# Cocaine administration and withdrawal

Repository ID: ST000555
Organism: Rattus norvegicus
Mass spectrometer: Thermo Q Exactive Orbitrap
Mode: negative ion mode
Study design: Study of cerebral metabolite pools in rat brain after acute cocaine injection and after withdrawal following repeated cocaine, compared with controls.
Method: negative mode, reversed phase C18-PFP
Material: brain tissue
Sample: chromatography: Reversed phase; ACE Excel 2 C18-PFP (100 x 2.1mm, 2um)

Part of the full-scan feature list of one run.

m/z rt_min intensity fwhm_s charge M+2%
963.0 3.46 7.5e3 4 - -
990.0 3.46 7.0e3 3 - -
916.6 3.46 5.9e3 3 - -
914.5 3.46 5.9e3 2 1 -
433.2 3.46 5.8e3 3 1 -
659.7 3.47 2.0e4 2 - -
961.4 3.47 6.8e3 4 - -
894.1 3.48 2.5e4 3 - -
792.2 3.48 1.1e4 4 - -
995.8 3.48 8.2e3 3 - -
443.4 3.48 6.4e3 2 - -
386.3 3.49 1.2e4 2 1 -
594.0 3.49 9.0e3 2 1 -
350.1 3.49 5.9e3 3 - -
791.9 3.50 1.5e4 4 - -
328.3 3.50 1.1e4 2 - -
323.2 3.50 7.7e3 2 - -
759.6 3.50 6.6e3 4 - -
759.1 3.50 1.1e4 3 - -
239.0 3.50 8.1e3 3 - -
798.8 3.51 1.6e4 2 1 -
195.1 3.51 1.0e4 4 - -
467.2 3.51 8.8e3 3 - -
638.9 3.51 7.4e3 2 - -
375.1 3.52 1.2e4 2 - -
578.5 3.52 9.1e3 3 - -
777.9 3.52 6.3e3 2 - -
723.3 3.53 3.3e4 2 - -
964.6 3.53 1.4e4 3 - -
723.9 3.53 1.1e4 3 - -
415.2 3.53 9.9e3 2 1 -
872.8 3.53 9.7e3 4 - -
963.7 3.53 5.7e3 12 - -
680.3 3.53 5.6e3 3 - -
679.7 3.54 3.6e4 2 - -
619.0 3.54 1.9e4 2 - -
964.9 3.54 1.1e4 3 - -
207.1 3.54 1.1e4 2 1 -
708.5 3.54 9.2e3 2 - -
619.2 3.55 1.4e4 3 - -
377.1 3.55 1.3e4 2 1 16
431.3 3.55 7.8e3 2 1 -
360.1 3.55 6.7e3 2 1 -
900.6 3.55 6.1e3 3 - -
897.7 3.57 5.6e3 4 - -
375.1 3.58 9.9e3 2 - -
748.1 3.59 2.9e4 3 - -
997.4 3.59 1.8e4 4 - -
755.8 3.59 1.8e4 2 - -
598.3 3.59 1.7e4 2 - -
892.4 3.59 1.5e4 2 1 13
903.2 3.59 1.2e4 3 1 -
998.1 3.59 6.8e3 2 - -
527.1 3.59 2.4e4 2 1 10
487.3 3.59 2.1e4 2 1 -
638.8 3.60 3.6e4 2 1 -
489.5 3.60 1.0e4 2 1 -
473.4 3.60 7.6e3 2 1 -
974.2 3.60 5.8e3 3 1 -
873.6 3.61 8.6e3 2 - -
857.8 3.62 1.6e4 2 1 -
457.2 3.62 1.5e4 2 1 19
885.8 3.62 1.2e4 3 - -
885.4 3.63 6.6e3 4 - -
997.0 3.63 6.5e3 6 - -
880.3 3.63 6.4e3 1 - -
794.6 3.63 2.3e4 2 - -
428.2 3.64 1.2e4 4 1 -
935.7 3.64 5.8e3 3 - -
816.2 3.65 1.1e4 3 - -
410.3 3.66 3.8e4 3 1 -
796.2 3.66 8.6e3 3 - -
806.0 3.66 7.1e3 4 1 -
336.2 3.66 6.5e3 3 - -
243.2 3.66 5.9e3 4 - -
965.5 3.66 5.6e3 5 1 -
271.1 3.66 5.6e3 3 - -
985.2 3.67 1.9e4 4 1 -
916.2 3.67 1.8e4 2 1 -
857.4 3.67 1.2e4 3 - -
828.3 3.67 9.9e3 2 1 -
942.3 3.67 6.4e3 3 - -
221.1 3.67 5.6e3 3 1 -
984.8 3.68 1.8e4 3 1 -
898.7 3.68 1.6e4 4 1 -
903.4 3.68 1.3e4 3 1 16
955.3 3.68 1.3e4 3 - -
955.9 3.68 1.2e4 2 - -
487.4 3.68 7.2e3 3 - -
680.1 3.69 1.0e4 3 - -
669.2 3.69 7.8e3 3 1 -
927.0 3.69 5.9e3 5 - -
408.3 3.69 5.6e3 3 - -
933.8 3.69 3.4e4 3 1 -
143.1 3.69 1.9e4 4 1 -
944.5 3.69 7.9e3 4 1 -
830.8 3.70 1.3e4 3 - -
405.2 3.70 1.1e4 2 1 26
831.4 3.71 9.5e3 3 - -
345.2 3.71 7.4e3 2 - -
